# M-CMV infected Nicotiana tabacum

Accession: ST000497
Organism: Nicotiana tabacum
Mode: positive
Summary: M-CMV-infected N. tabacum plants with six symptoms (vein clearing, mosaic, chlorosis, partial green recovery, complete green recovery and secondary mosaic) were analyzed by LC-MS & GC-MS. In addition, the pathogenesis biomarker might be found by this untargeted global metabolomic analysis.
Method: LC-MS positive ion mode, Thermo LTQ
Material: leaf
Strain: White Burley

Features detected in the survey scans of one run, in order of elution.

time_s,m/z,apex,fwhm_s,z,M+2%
70,308.2,1.5e4,1,-,-
70,423.2,4.4e4,1,-,-
70,591.2,2.0e4,2,-,-
70,190.1,1.8e4,5,-,-
70,260.3,1.6e4,2,-,-
70,315.0,1.2e4,3,-,-
70,589.2,4.8e4,3,1,-
70,314.2,3.0e4,3,-,-
70,441.9,1.5e4,4,1,-
71,88.0,3.1e4,4,-,-
72,440.2,2.5e4,4,-,-
73,440.9,6.3e4,8,-,-
73,80.3,2.8e4,3,-,-
73,337.6,1.3e4,3,-,-
73,354.7,3.1e4,4,-,-
73,236.9,2.1e4,7,-,-
74,442.0,1.6e4,4,-,-
74,295.7,1.6e4,4,-,-
74,258.1,1.4e4,4,-,-
74,491.0,1.5e4,3,1,-
74,81.0,1.4e4,7,-,-
75,401.1,3.1e4,5,-,-
75,247.2,1.8e4,5,-,-
75,294.4,1.6e4,3,-,-
75,291.1,1.2e4,2,-,-
75,137.1,1.3e4,7,-,-
75,190.2,2.1e4,3,-,-
75,301.1,1.5e4,3,-,-
75,646.8,1.4e4,3,-,-
75,240.1,1.2e4,3,-,-
75,309.3,1.1e4,2,-,-
76,144.2,4.7e4,2,-,-
76,170.1,4.4e4,2,-,-
76,138.2,2.8e4,2,-,-
76,400.7,2.3e4,3,-,-
76,352.3,1.9e4,2,1,-
76,516.9,1.3e4,2,-,-
76,172.2,5.8e4,3,-,-
76,215.1,5.1e4,7,-,-
76,316.1,3.3e4,4,-,-
76,407.0,2.9e4,4,1,22
76,515.5,2.1e4,2,1,-
76,522.1,2.1e4,2,1,-
76,224.9,1.9e4,5,-,-
77,440.3,2.8e4,5,-,-
77,227.1,1.6e4,4,-,-
77,400.2,1.2e4,2,-,-
77,292.2,5.6e4,2,1,-
77,230.2,1.4e4,3,-,-
77,286.3,1.4e4,10,-,-
77,199.1,4.2e4,2,-,-
77,344.2,1.2e4,4,-,-
78,160.2,3.6e4,4,-,-
79,340.1,3.4e4,2,-,-
79,107.0,3.1e4,3,-,-
79,245.1,2.3e4,4,-,-
79,123.1,2.0e4,17,-,-
79,129.1,1.7e4,4,-,-
79,267.0,5.2e4,2,1,-
79,321.1,3.2e4,2,-,-
79,308.0,1.8e4,2,-,-
79,252.0,1.5e4,2,-,-
80,130.1,6.6e4,2,-,-
80,439.0,6.2e4,2,-,-
80,290.1,3.3e4,3,-,-
80,287.0,2.6e4,9,-,-
80,288.1,2.6e4,2,-,-
80,366.1,1.9e4,3,-,-
80,209.3,1.8e4,4,-,-
80,319.1,1.4e4,3,-,-
80,244.4,1.4e4,4,-,-
80,146.3,3.9e4,2,-,-
80,484.1,2.8e4,2,1,-
80,274.1,2.5e4,3,-,-
80,289.1,1.5e4,2,-,-
80,346.2,2.2e4,2,-,-
80,178.3,2.1e4,2,-,-
80,291.3,1.7e4,3,-,-
80,309.1,1.6e4,4,-,-
80,338.2,1.5e4,4,-,-
81,296.0,1.6e4,4,-,-
81,214.2,1.4e4,2,-,-
81,249.1,1.2e4,3,-,-
81,122.1,1.2e4,3,-,-
81,347.3,1.2e4,4,-,-
81,310.0,1.2e4,4,-,-
82,160.2,2.8e4,11,-,-
82,259.1,1.9e4,3,-,-
82,312.2,1.9e4,2,-,-
82,389.9,1.7e4,3,-,-
82,208.1,3.5e4,2,-,-
82,270.1,1.9e4,3,-,-
82,175.2,1.8e4,2,-,-
82,331.1,1.3e4,2,-,-
82,348.1,1.2e4,3,-,-
82,82.7,6.4e4,3,-,-
82,378.0,3.3e4,2,-,-
82,416.1,3.1e4,2,1,-
82,375.0,3.0e4,2,-,-
82,275.0,1.3e4,1,-,-
83,429.3,6.8e4,2,-,-
83,673.7,5.0e4,1,-,-
83,426.2,4.0e4,2,-,-
83,190.2,3.3e4,3,-,-
83,416.0,3.3e4,4,1,-
83,232.1,3.1e4,2,-,-
83,425.3,2.8e4,2,-,-
83,614.2,1.5e4,1,-,-
83,177.1,4.1e4,2,-,-
83,286.7,2.4e4,4,-,-
83,542.2,2.1e4,2,1,-
83,357.3,1.9e4,2,-,-
83,453.9,1.8e4,2,-,-
83,511.1,1.6e4,2,-,-
83,314.2,1.4e4,5,-,-
83,113.1,1.4e4,3,-,-
83,341.0,1.2e4,3,-,-
84,262.0,6.2e4,2,1,-
84,189.1,3.8e4,2,-,-
84,267.1,3.5e4,3,-,-
84,142.2,3.5e4,2,-,-
84,375.9,2.8e4,2,-,-
84,306.2,1.2e4,2,-,-
84,193.0,6.7e4,2,-,-
84,599.5,5.7e4,2,1,11
84,248.1,2.3e4,3,-,-
84,174.1,2.1e4,2,-,-
84,300.1,1.2e4,2,-,-
84,240.2,1.2e4,6,-,-
84,330.2,4.7e4,2,-,-
84,235.4,3.8e4,4,-,-
84,247.1,2.2e4,4,-,-
84,156.1,1.7e4,3,-,-
85,441.0,6.3e4,2,1,9
85,241.2,3.3e4,10,-,-
85,261.2,3.0e4,3,-,-
85,269.2,2.0e4,2,-,-
85,237.1,1.6e4,7,-,-
85,95.4,6.2e4,3,-,-
85,119.0,4.4e4,3,-,-
85,192.1,3.9e4,3,-,-
85,353.8,2.9e4,2,-,-
85,150.1,2.4e4,9,-,-
85,264.1,1.6e4,2,-,-
85,361.1,1.3e4,4,-,-
85,353.2,1.2e4,3,-,-
86,151.1,3.7e4,10,-,-
86,278.5,3.6e4,4,-,-
86,141.1,2.9e4,2,-,-
86,281.3,2.0e4,3,-,-
86,684.1,1.2e4,3,1,22
86,242.2,1.9e4,3,-,-
86,224.1,1.8e4,9,-,-
86,284.3,1.2e4,3,-,-
87,219.1,3.3e4,2,-,-
87,300.1,2.1e4,1,-,-
87,221.1,1.6e4,4,-,-
87,175.1,1.5e4,6,-,-
87,478.9,1.2e4,3,1,-
87,204.2,6.1e4,5,-,-
87,188.1,5.2e4,2,-,-
87,236.0,4.5e4,5,-,-
87,286.2,4.3e4,2,-,-
87,391.2,3.1e4,9,-,-
87,253.1,2.8e4,2,-,-
87,305.2,2.0e4,20,-,-
87,229.2,1.5e4,18,-,-
87,344.3,1.4e4,2,-,-
87,318.9,1.3e4,4,-,-
87,363.4,1.2e4,6,-,-
87,84.0,4.2e4,21,-,-
87,291.2,3.5e4,2,-,-
87,105.1,2.5e4,10,-,-
87,287.1,1.9e4,5,-,-
87,85.0,1.9e4,10,-,-
87,449.3,1.2e4,2,1,-
88,260.3,6.8e4,2,-,-
88,171.1,2.3e4,18,-,-
88,303.4,1.7e4,5,-,-
88,298.1,1.5e4,4,-,-
88,323.6,1.3e4,4,-,-
89,166.0,6.1e4,3,-,-
89,307.0,4.1e4,2,1,-
89,197.0,1.9e4,14,-,-
89,288.1,1.8e4,4,-,-
89,294.2,1.5e4,4,-,-
89,254.1,1.3e4,4,-,-
89,322.1,1.2e4,3,-,-
89,410.0,2.7e4,3,1,-
89,154.1,1.7e4,3,-,-
89,214.2,1.6e4,3,-,-
89,262.2,1.4e4,4,-,-
89,299.4,1.2e4,4,-,-
90,304.1,5.4e4,17,-,-
90,216.1,1.9e4,7,-,-
90,409.7,1.4e4,3,-,-
90,435.2,1.3e4,2,-,-
90,382.2,1.3e4,2,-,-
90,284.2,2.5e4,2,-,-
90,233.2,2.1e4,2,-,-
90,475.5,1.3e4,1,1,-
90,289.2,1.2e4,2,-,-
91,200.1,2.1e4,16,-,-
91,314.1,1.6e4,2,-,-
91,232.1,1.2e4,6,-,-
91,252.2,1.3e4,2,-,-
91,346.2,3.3e4,2,-,-
91,86.0,1.6e4,2,-,-
91,251.1,1.2e4,2,-,-
91,370.3,1.2e4,5,-,-
91,356.1,1.2e4,3,1,-
92,480.3,2.6e4,3,-,-
92,297.0,2.6e4,1,-,-
92,479.3,2.3e4,3,-,-
92,481.5,1.5e4,2,-,-
92,337.3,1.5e4,3,-,-
92,422.2,1.3e4,3,-,-
92,315.2,1.3e4,7,-,-
92,590.1,5.5e4,2,-,-
92,387.1,3.1e4,2,1,-
92,89.1,2.9e4,2,-,-
92,434.0,2.1e4,2,1,-
92,291.0,2.0e4,2,-,-
92,327.1,1.8e4,2,-,-
92,369.1,1.7e4,2,-,-
92,421.1,1.7e4,2,-,-
92,351.1,1.4e4,3,-,-
92,366.7,1.4e4,2,-,-
92,420.3,1.4e4,2,-,-
92,412.2,1.3e4,3,-,-
92,368.2,1.2e4,3,-,-
92,338.1,1.2e4,3,-,-
92,195.1,4.3e4,22,-,-
92,265.1,3.7e4,2,-,-
92,82.4,3.3e4,2,-,-
92,536.4,1.9e4,2,1,26
92,371.1,1.6e4,2,-,-
92,218.1,1.4e4,20,-,-
92,439.0,1.2e4,2,-,-
93,263.0,3.2e4,2,-,-
93,167.0,2.8e4,20,-,-
93,435.2,1.6e4,2,-,-
93,154.1,1.7e4,3,-,-
94,680.1,3.4e4,2,1,-
94,288.2,3.1e4,2,-,-
94,229.2,2.1e4,2,-,-
94,262.2,1.8e4,1,-,-
94,314.1,1.4e4,1,-,-
94,306.2,1.2e4,4,-,-
94,236.0,2.8e4,7,-,-
94,300.2,2.4e4,3,-,-
94,302.3,2.4e4,2,-,-
94,324.1,2.0e4,5,-,-
94,246.1,2.0e4,3,-,-
94,179.1,1.7e4,10,-,-
94,325.1,1.4e4,10,-,-
95,375.2,5.5e4,2,1,8
95,252.0,1.7e4,2,-,-
95,301.2,1.5e4,12,-,-
95,223.1,1.3e4,9,-,-
95,292.2,1.3e4,2,-,-
95,295.9,2.9e4,10,-,-
95,446.2,1.1e4,3,-,-
96,127.1,2.0e4,9,-,-
96,404.0,1.4e4,2,1,-
96,80.2,1.1e4,11,-,-
96,190.1,3.2e4,4,-,-
96,294.2,2.1e4,3,-,-
96,261.2,1.7e4,2,-,-
96,124.0,4.1e4,10,-,-
96,186.1,3.2e4,10,-,-
96,162.1,2.4e4,7,-,-
96,146.1,2.2e4,9,-,-
96,192.1,1.4e4,9,-,-
96,257.2,1.4e4,2,-,-
97,122.1,3.0e4,2,-,-
97,239.2,2.0e4,2,-,-
97,242.1,1.7e4,4,-,-
97,328.1,3.7e4,2,1,-
97,189.1,2.5e4,3,-,-
97,207.1,1.6e4,5,-,-
97,233.2,1.5e4,6,-,-
97,333.3,1.4e4,4,-,-
98,240.2,5.0e4,2,-,-
98,216.1,1.7e4,10,-,-
99,226.1,2.6e4,3,-,-
99,203.1,6.6e4,2,-,-
99,230.2,4.2e4,2,-,-
99,262.3,3.1e4,2,-,-
99,121.0,1.7e4,10,-,-
100,191.1,2.9e4,2,-,-
100,261.4,1.2e4,3,-,-
100,283.2,1.2e4,4,-,-
100,303.5,2.4e4,6,-,-
100,197.0,2.2e4,10,-,-
100,103.1,1.2e4,10,-,-
101,371.3,3.3e4,2,-,-
101,295.2,2.9e4,4,-,-
101,320.1,2.7e4,2,1,-
101,275.2,2.7e4,2,-,-
101,222.1,2.1e4,4,-,-
101,114.1,1.6e4,9,-,-
101,296.3,1.3e4,3,-,-
101,187.1,3.3e4,3,-,-
101,189.1,2.7e4,2,-,-
101,294.2,1.7e4,2,-,-
102,182.0,5.2e4,2,-,-
102,220.1,4.9e4,3,-,-
102,156.1,3.2e4,2,-,-
102,253.2,1.9e4,2,-,-
102,333.2,1.8e4,2,-,-
102,284.1,2.0e4,2,-,-
102,235.1,1.6e4,2,-,-
102,306.2,1.5e4,2,-,-
102,82.3,1.4e4,3,-,-
103,160.3,4.2e4,4,-,-
103,119.1,3.6e4,3,-,-
103,326.3,1.8e4,2,-,-
103,458.7,1.3e4,4,-,-
103,366.1,6.1e4,4,-,-
103,213.0,4.5e4,2,-,-
103,119.8,3.9e4,2,-,-
103,457.1,1.8e4,2,-,-
104,538.3,2.1e4,2,1,21
104,428.3,2.0e4,2,1,-
104,100.1,1.8e4,7,-,-
104,320.2,2.6e4,2,-,-
104,217.1,2.2e4,6,-,-
104,292.3,1.6e4,3,-,-
105,400.2,3.8e4,2,-,-
105,352.0,1.8e4,4,-,-
105,374.1,1.4e4,5,-,-
105,367.1,1.4e4,4,-,-
105,214.2,1.4e4,16,-,-
105,250.1,1.3e4,7,-,-
105,293.1,1.2e4,3,-,-
105,392.1,2.7e4,2,1,-
105,148.1,2.5e4,21,-,-
105,383.4,2.4e4,2,-,-
105,189.1,1.7e4,6,-,-
105,125.0,1.5e4,10,-,-
105,807.5,1.1e4,2,1,-
106,443.3,5.1e4,3,1,19
106,287.0,3.7e4,4,-,-
106,352.3,2.0e4,3,-,-
106,267.2,1.3e4,3,-,-
106,262.1,1.6e4,2,-,-
106,243.3,3.2e4,2,-,-
106,275.2,2.5e4,2,-,-
106,206.1,2.3e4,11,-,-
106,340.3,1.5e4,2,-,-
107,317.2,4.0e4,3,-,-
107,321.3,1.8e4,2,-,-
107,276.2,1.7e4,3,-,-
108,403.5,3.4e4,6,-,-
108,318.2,2.6e4,3,-,-
108,316.2,2.0e4,4,-,-
108,403.7,6.7e4,5,-,-
108,310.1,1.7e4,2,-,-
108,235.1,1.7e4,7,-,-
108,307.2,1.6e4,3,-,-
108,465.5,1.4e4,8,1,-
108,272.2,1.2e4,19,-,-
108,324.4,1.2e4,3,-,-
108,242.1,5.4e4,3,-,-
108,128.1,3.3e4,2,-,-
108,404.3,2.3e4,5,1,-
108,406.6,1.9e4,4,1,-
108,791.7,1.4e4,2,-,-
109,461.1,3.9e4,3,1,-
109,184.1,3.9e4,3,-,-
109,190.1,2.8e4,5,-,-
109,395.1,1.9e4,2,-,-
109,114.1,1.7e4,9,-,-
109,319.1,1.6e4,2,-,-
109,320.1,1.1e4,3,-,-
109,505.0,1.3e4,2,1,-
110,286.3,4.8e4,2,-,-
110,374.2,3.7e4,2,1,9
110,335.2,1.8e4,2,1,-
111,201.0,3.3e4,10,-,-
111,232.0,1.7e4,4,-,-
111,388.4,2.0e4,3,-,-
111,645.6,2.0e4,3,1,-
111,464.3,1.3e4,2,-,-
112,363.8,1.4e4,3,-,-
112,821.7,1.2e4,2,1,-
112,282.2,4.8e4,2,1,-
112,105.1,2.6e4,5,-,-
112,240.1,1.2e4,5,-,-
112,298.2,4.1e4,2,1,-
112,281.1,3.1e4,2,-,-
113,219.2,4.1e4,2,-,-
113,248.2,2.1e4,3,-,-
113,308.4,1.5e4,2,-,-
113,365.2,1.3e4,5,-,-
113,388.1,1.3e4,5,-,-
113,313.3,1.2e4,2,-,-
113,481.4,2.1e4,2,1,17
113,457.4,1.8e4,2,1,-
